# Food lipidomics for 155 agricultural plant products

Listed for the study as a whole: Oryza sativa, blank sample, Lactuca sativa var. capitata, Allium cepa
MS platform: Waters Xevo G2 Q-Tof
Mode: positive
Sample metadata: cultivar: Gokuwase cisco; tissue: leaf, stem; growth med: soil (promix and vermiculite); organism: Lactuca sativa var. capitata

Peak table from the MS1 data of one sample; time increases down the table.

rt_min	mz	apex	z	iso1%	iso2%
10.50	887.830	5.6e2	-	-	-
10.50	894.545	4.4e2	-	-	-
10.51	128.111	3.9e2	-	-	-
10.51	873.579	2.8e2	-	-	-
10.51	190.959	8.8e2	-	-	-
10.51	338.343	4.0e2	-	-	-
10.52	1220.031	4.3e2	-	-	-
10.52	758.555	8.8e2	-	-	-
10.52	171.144	3.7e2	-	-	-
10.53	756.552	3.9e2	-	-	-
10.53	207.160	3.2e2	-	-	-
10.53	780.548	3.0e2	1	55	-
10.54	1219.073	4.7e2	-	-	-
10.54	167.039	3.7e2	-	-	-
10.54	713.478	2.9e2	-	-	-
10.55	872.582	7.4e2	-	-	-
10.55	147.932	1.1e3	-	-	-
10.55	714.502	6.8e2	1	49	-
10.55	758.565	5.3e2	-	-	-
10.55	392.295	5.1e2	-	-	-
10.56	712.473	6.9e2	-	-	-
10.57	171.146	4.9e2	-	-	-
10.57	279.160	3.9e2	-	-	-
10.58	155.121	4.7e2	-	-	-
10.58	690.502	6.5e2	-	-	-
10.58	156.117	3.2e2	-	-	-
10.58	688.491	3.2e2	-	-	-
10.58	712.508	3.0e2	-	-	-
10.59	712.485	5.4e2	-	-	-
10.59	780.550	4.6e2	-	-	-
10.59	183.142	4.5e2	-	-	-
10.60	149.024	1.2e3	-	-	-
10.60	907.513	3.0e2	-	-	-
10.60	169.134	6.7e2	-	-	-
10.61	1221.065	3.7e2	-	-	-
10.61	1125.054	3.7e2	-	-	-
10.61	409.382	3.5e2	-	-	-
10.61	167.037	2.9e2	-	-	-
10.62	695.463	3.6e2	-	-	-
10.63	758.576	4.8e2	-	-	-
10.63	183.149	3.7e2	-	-	-
10.63	871.576	1.4e3	1	42	-
10.63	190.957	8.1e2	-	-	-
10.63	714.507	7.2e2	1	25	-
10.63	895.555	3.3e2	-	-	-
10.63	1125.032	3.1e2	-	-	-
10.64	537.438	5.2e2	-	-	-
10.64	125.105	3.6e2	-	-	-
10.64	139.118	3.1e2	-	-	-
10.64	691.516	3.6e2	-	-	-
10.65	338.341	3.8e2	-	-	-
10.65	129.101	3.4e2	-	-	-
10.65	894.545	3.2e2	-	-	-
10.65	392.273	3.0e2	-	-	-
10.66	188.958	1.0e3	-	-	-
10.66	912.887	8.1e2	-	-	-
10.66	888.847	3.8e2	-	-	-
10.66	1221.019	3.5e2	-	-	-
10.66	1126.036	3.8e2	-	-	-
10.67	151.124	3.6e2	-	-	-
10.67	392.284	6.8e2	-	-	-
10.67	912.849	5.8e2	-	-	-
10.67	429.367	4.5e2	-	-	-
10.67	427.383	2.9e2	-	-	-
10.67	128.109	3.6e2	-	-	-
10.67	895.529	3.2e2	-	-	-
10.68	893.564	6.1e2	-	-	-
10.68	913.877	5.5e2	-	-	-
10.68	149.927	8.6e2	-	-	-
10.68	149.023	8.4e2	-	-	-
10.69	188.955	8.7e2	-	-	-
10.69	1129.050	6.6e2	-	-	-
10.69	893.544	6.3e2	-	-	-
10.69	690.485	3.3e2	-	-	-
10.69	871.561	8.5e2	-	-	-
10.69	1130.073	2.9e2	-	-	-
10.70	1215.932	7.7e2	-	-	-
10.70	756.543	3.2e2	-	-	-
10.70	171.147	2.9e2	-	-	-
10.71	139.125	4.5e2	-	-	-
10.71	169.128	3.3e2	-	-	-
10.71	714.511	5.0e2	1	34	-
10.71	892.524	3.8e2	-	-	-
10.71	717.450	2.8e2	-	-	-
10.72	780.556	5.0e2	-	-	-
10.72	712.502	4.6e2	-	-	-
10.73	429.377	5.5e2	-	-	-
10.73	392.286	3.2e2	-	-	-
10.73	978.865	4.4e2	-	-	-
10.73	128.110	4.3e2	-	-	-
10.73	537.435	4.2e2	-	-	-
10.73	279.160	4.2e2	-	-	-
10.73	691.510	3.5e2	-	-	-
10.74	1217.943	8.1e2	1	78	-
10.74	409.384	3.9e2	-	-	-
10.74	893.517	2.8e2	-	-	-
10.74	149.931	1.1e3	-	-	-
10.74	1130.070	3.4e2	-	-	-
10.74	759.568	3.0e2	-	-	-
10.75	714.503	9.1e2	-	-	-
10.75	1215.950	6.6e2	-	-	-
10.75	758.574	4.7e2	-	-	-
10.75	894.548	3.4e2	1	54	-
10.75	207.157	2.9e2	-	-	-
10.75	688.483	6.2e2	-	-	-
10.75	1233.112	3.1e2	-	-	-
10.76	695.459	4.1e2	-	-	-
10.76	1245.074	3.3e2	1	39	-
10.76	756.542	6.6e2	-	-	-
10.77	129.104	6.2e2	-	-	-
10.77	429.370	5.8e2	-	-	-
10.77	125.103	4.3e2	-	-	-
10.77	241.204	4.6e2	-	-	-
10.77	183.147	4.4e2	-	-	-
10.78	871.574	1.3e3	-	-	-
10.78	1129.045	5.9e2	-	-	-
10.78	1219.950	3.1e2	-	-	-
10.78	758.544	2.8e2	-	-	-
10.78	1217.908	4.4e2	-	-	-
10.79	171.143	4.0e2	-	-	-
10.79	1274.128	3.5e2	-	-	-
10.79	1216.940	8.0e2	-	-	-
10.79	714.519	4.8e2	-	-	-
10.80	690.509	7.1e2	-	-	-
10.80	188.956	5.5e2	-	-	-
10.80	167.034	3.8e2	-	-	-
10.80	1217.961	3.0e2	-	-	-
10.80	137.111	2.9e2	-	-	-
10.80	1235.096	7.9e2	-	-	-
10.80	712.489	4.9e2	-	-	-
10.80	392.286	3.5e2	-	-	-
10.80	894.562	2.9e2	-	-	-
10.80	139.122	3.6e2	-	-	-
10.80	1274.128	3.5e2	-	-	-
10.81	169.136	4.6e2	-	-	-
10.81	207.157	4.3e2	-	-	-
10.81	537.440	3.1e2	-	-	-
10.81	1218.949	3.0e2	-	-	-
10.81	147.927	8.9e2	-	-	-
10.81	893.542	6.2e2	-	-	-
10.81	1275.117	5.8e2	-	-	-
10.82	149.933	8.2e2	-	-	-
10.82	279.157	4.3e2	-	-	-
10.82	1233.098	1.5e3	1	102	-
10.82	429.369	5.2e2	-	-	-
10.82	873.572	4.0e2	-	-	-
10.82	715.522	3.0e2	-	-	-
10.83	190.960	9.9e2	-	-	-
10.83	714.505	6.1e2	-	-	-
10.83	427.375	5.3e2	-	-	-
10.83	1127.045	5.0e2	-	-	-
10.83	129.102	4.2e2	-	-	-
10.83	131.106	3.8e2	-	-	-
10.83	1274.120	3.1e2	-	-	-
10.83	714.486	7.9e2	-	-	-
10.84	169.133	8.3e2	-	-	-
10.84	171.148	4.9e2	-	-	-
10.84	183.150	4.4e2	-	-	-
10.84	392.277	3.0e2	-	-	-
10.85	780.582	5.3e2	-	-	-
10.85	872.595	4.6e2	-	-	-
10.85	758.574	3.7e2	-	-	-
10.85	712.485	3.6e2	-	-	-
10.86	1233.087	9.2e2	-	-	-
10.86	714.515	3.8e2	-	-	-
10.86	894.563	3.8e2	-	-	-
10.86	167.033	3.4e2	-	-	-
10.87	1235.121	3.0e2	-	-	-
10.87	862.842	4.0e2	1	87	-
10.88	695.473	2.9e2	-	-	-
10.89	871.571	1.3e3	-	-	-
10.89	191.068	3.2e2	-	-	-
10.89	894.541	4.1e2	-	-	-
10.90	188.955	1.4e3	-	-	-
10.90	759.568	3.0e2	-	-	-
10.90	1234.081	5.5e2	-	-	-
10.91	893.557	5.0e2	-	-	-
10.91	690.516	4.4e2	-	-	-
10.91	1233.125	3.2e2	-	-	-
10.91	873.581	3.0e2	-	-	-
10.91	241.202	2.9e2	-	-	-
10.92	1234.111	5.3e2	-	-	-
10.92	167.037	5.2e2	-	-	-
10.92	895.539	3.8e2	-	-	-
10.93	427.380	4.8e2	-	-	-
10.93	183.146	3.6e2	-	-	-
10.94	872.573	6.8e2	-	-	-
10.94	1248.069	2.8e2	-	-	-
10.94	712.492	5.2e2	-	-	-
10.94	892.541	3.1e2	-	-	-
10.94	695.460	3.1e2	-	-	-
10.94	714.516	3.8e2	-	-	-
10.94	691.513	3.1e2	-	-	-
10.95	907.517	7.4e2	-	-	-
10.95	209.082	3.9e2	-	-	-
10.96	1233.102	3.0e2	-	-	-
10.96	758.562	4.1e2	-	-	-
10.96	171.145	4.0e2	-	-	-
10.97	147.930	1.3e3	-	-	-
10.97	190.958	8.3e2	-	-	-
10.97	536.438	6.0e2	1	48	-
10.97	894.553	3.8e2	-	-	-
10.97	782.584	3.7e2	-	-	-
10.97	893.542	3.6e2	-	-	-
10.97	183.150	3.3e2	-	-	-
10.97	690.525	8.0e2	-	-	-
10.97	688.495	3.9e2	-	-	-
10.98	169.134	1.0e3	-	-	-
10.99	1247.061	6.0e2	-	-	-
10.99	894.542	3.6e2	-	-	-
10.99	780.542	3.4e2	-	-	-
11.00	872.577	5.1e2	-	-	-
11.00	125.107	5.1e2	-	-	-
11.00	690.500	6.9e2	-	-	-
11.01	695.477	3.2e2	-	-	-
11.01	715.512	3.5e2	-	-	-
11.01	758.574	3.0e2	1	56	-
11.02	199.169	2.8e2	-	-	-
11.02	688.492	3.3e2	1	30	-
11.04	893.521	4.6e2	-	-	-
11.04	237.115	4.1e2	-	-	-
11.04	149.022	8.4e2	-	-	-
11.05	690.500	6.1e2	-	-	-
11.05	871.583	8.2e2	-	-	-
11.05	1247.091	6.2e2	1	85	-
11.05	171.146	5.2e2	-	-	-
11.05	893.541	5.0e2	-	-	-
11.05	183.151	4.3e2	-	-	-
11.05	1247.035	4.2e2	-	-	-
11.05	167.034	4.2e2	-	-	-
11.05	169.139	3.5e2	-	-	-
11.06	536.437	4.7e2	1	54	-
11.06	188.959	1.1e3	-	-	-
11.06	169.132	6.5e2	-	-	-
11.06	125.106	3.1e2	-	-	-
11.07	114.089	4.9e2	-	-	-
11.07	872.587	3.4e2	-	-	-
11.07	149.931	1.2e3	-	-	-
11.07	207.157	3.7e2	-	-	-
11.08	715.510	4.1e2	-	-	-
11.08	872.546	3.2e2	-	-	-
11.08	155.120	3.5e2	-	-	-
11.09	139.123	6.3e2	-	-	-
11.09	673.497	3.8e2	-	-	-
11.09	279.086	3.3e2	-	-	-
11.10	151.125	3.0e2	-	-	-
11.10	151.121	4.3e2	-	-	-
11.10	279.155	4.0e2	-	-	-
11.10	1247.115	3.2e2	-	-	-
11.10	241.205	5.2e2	-	-	-
11.11	190.954	9.4e2	-	-	-
11.11	892.541	3.7e2	-	-	-
11.11	782.550	3.5e2	-	-	-
11.11	871.570	7.8e2	1	67	-
11.11	536.444	5.1e2	-	-	-
11.12	758.565	4.6e2	-	-	-
11.12	167.033	3.6e2	-	-	-
11.13	712.488	4.1e2	-	-	-
11.13	169.132	5.1e2	-	-	-
11.13	392.288	5.0e2	-	-	-
11.13	712.504	2.9e2	-	-	-
11.13	199.171	3.6e2	-	-	-
11.13	149.027	3.5e2	-	-	-
11.14	139.119	3.1e2	-	-	-
11.14	190.959	9.5e2	-	-	-
11.14	690.521	8.9e2	-	-	-
11.14	894.528	4.2e2	-	-	-
11.14	695.466	2.9e2	-	-	-
11.15	391.285	1.4e3	-	-	-
11.15	1407.024	5.9e2	-	-	-
11.15	536.429	4.4e2	-	-	-
11.15	450.353	3.4e2	-	-	-
11.16	872.588	6.6e2	-	-	-
11.16	153.092	3.4e2	-	-	-
11.16	207.158	3.5e2	-	-	-
11.17	183.146	5.5e2	-	-	-
11.17	151.120	5.0e2	-	-	-
11.17	892.520	4.3e2	-	-	-
11.17	757.563	2.9e2	-	-	-
11.17	129.103	5.3e2	-	-	-
11.17	690.511	3.7e2	-	-	-
11.17	758.553	3.4e2	-	-	-
11.17	188.955	1.1e3	-	-	-
11.17	195.102	4.7e2	-	-	-
11.18	279.156	4.2e2	-	-	-
11.19	147.927	9.8e2	-	-	-
11.19	717.439	3.7e2	-	-	-
11.19	940.912	1.1e3	1	57	20
11.19	158.154	2.8e2	-	-	-
11.20	279.162	5.2e2	-	-	-
11.20	241.199	4.9e2	-	-	-
11.20	1244.077	6.8e2	-	-	-
11.21	942.920	3.0e2	-	-	-
11.21	128.108	2.9e2	-	-	-
11.21	716.500	4.4e2	-	-	-
11.21	129.102	3.5e2	-	-	-
11.22	392.278	3.2e2	-	-	-
11.22	537.435	3.0e2	-	-	-
11.22	693.431	2.8e2	-	-	-
11.23	169.135	5.8e2	-	-	-
11.23	782.566	3.2e2	-	-	-
11.23	151.123	2.8e2	-	-	-
11.23	169.131	7.8e2	-	-	-
11.24	183.148	3.4e2	-	-	-
11.24	688.493	4.3e2	-	-	-
11.25	690.511	4.7e2	-	-	-
11.25	171.141	4.6e2	-	-	-
11.25	167.034	4.6e2	-	-	-
11.25	712.501	3.5e2	-	-	-
11.25	207.163	2.9e2	-	-	-
11.25	758.573	4.0e2	-	-	-
11.26	892.526	3.6e2	-	-	-
11.26	714.505	5.1e2	-	-	-
11.26	241.202	4.1e2	-	-	-
11.26	427.380	2.9e2	-	-	-
11.27	872.581	1.1e3	1	22	-
11.27	279.161	4.8e2	-	-	-
11.27	690.500	4.2e2	-	-	-
11.27	149.018	3.7e2	-	-	-
11.27	715.519	3.4e2	-	-	-
11.28	894.545	4.1e2	-	-	-
11.28	536.450	3.4e2	-	-	-
11.29	536.436	6.9e2	-	-	-
11.29	147.935	8.9e2	-	-	-
11.30	409.375	6.4e2	-	-	-
11.30	714.524	5.0e2	-	-	-
11.30	1261.136	4.5e2	-	-	-
11.30	171.148	3.4e2	-	-	-
11.30	782.546	3.3e2	-	-	-
11.31	758.563	8.6e2	-	-	-
11.31	187.123	3.0e2	-	-	-
11.31	1262.141	2.9e2	-	-	-
11.32	139.123	5.5e2	-	-	-
11.32	149.026	4.9e2	-	-	-
11.32	872.571	4.3e2	-	-	-
11.33	207.156	2.9e2	-	-	-
11.33	1244.066	4.6e2	-	-	-
11.33	893.548	4.1e2	-	-	-
11.34	207.160	3.1e2	-	-	-
11.34	1245.057	6.8e2	-	-	-
11.34	1262.129	4.1e2	-	-	-
11.34	695.459	3.2e2	-	-	-
11.34	151.125	3.0e2	-	-	-
11.34	1245.087	2.8e2	-	-	-
11.35	190.959	8.2e2	-	-	-
11.35	167.035	5.2e2	-	-	-
11.35	1246.102	5.3e2	-	-	-
11.35	409.382	4.9e2	-	-	-
11.36	190.955	8.2e2	-	-	-
11.36	129.102	4.3e2	-	-	-
11.36	198.159	2.8e2	-	-	-
11.37	279.164	4.2e2	-	-	-
11.37	149.023	8.9e2	-	-	-
11.37	690.504	5.1e2	-	-	-
11.37	712.488	3.8e2	-	-	-
11.37	199.169	3.4e2	-	-	-
11.37	717.455	2.9e2	-	-	-
11.37	170.128	1.5e3	-	-	-
11.37	894.542	6.8e2	-	-	-
11.38	871.586	9.4e2	-	-	-
11.38	710.485	5.7e2	-	-	-
11.38	714.514	4.9e2	-	-	-
11.38	450.367	2.9e2	-	-	-
11.40	715.515	4.0e2	-	-	-
11.40	1262.114	3.0e2	-	-	-
11.40	279.151	3.5e2	-	-	-
11.40	893.527	3.5e2	-	-	-
11.41	169.132	6.4e2	-	-	-
11.41	1195.149	4.6e2	-	-	-
11.41	139.124	2.9e2	-	-	-
11.42	894.560	3.8e2	-	-	-
11.42	712.500	4.7e2	-	-	-
11.42	714.496	4.6e2	-	-	-
11.43	207.155	5.7e2	-	-	-
11.44	149.930	1.1e3	-	-	-
11.45	871.576	8.3e2	1	68	-
11.45	342.257	3.0e2	-	-	-
11.45	1196.158	8.9e2	-	-	-
11.45	409.387	5.0e2	-	-	-
11.46	190.953	1.1e3	-	-	-
11.46	1195.141	7.0e2	-	-	-
11.46	170.129	1.1e3	-	-	-
11.46	1245.058	3.1e2	-	-	-
11.47	536.444	4.2e2	-	-	-
11.47	894.551	2.9e2	-	-	-
11.47	875.532	2.9e2	-	-	-
11.47	893.517	4.0e2	-	-	-
11.47	190.958	7.6e2	-	-	-
11.47	209.077	3.5e2	-	-	-
11.48	139.124	4.8e2	-	-	-
11.48	171.148	3.4e2	-	-	-
11.48	782.577	3.4e2	-	-	-
11.48	893.558	4.7e2	-	-	-
11.49	149.021	6.9e2	-	-	-
11.50	188.952	7.9e2	-	-	-
11.50	690.521	4.0e2	-	-	-
11.50	279.163	4.4e2	-	-	-
11.50	392.290	3.8e2	-	-	-
11.50	782.562	3.6e2	-	-	-
11.50	871.576	6.6e2	1	73	-
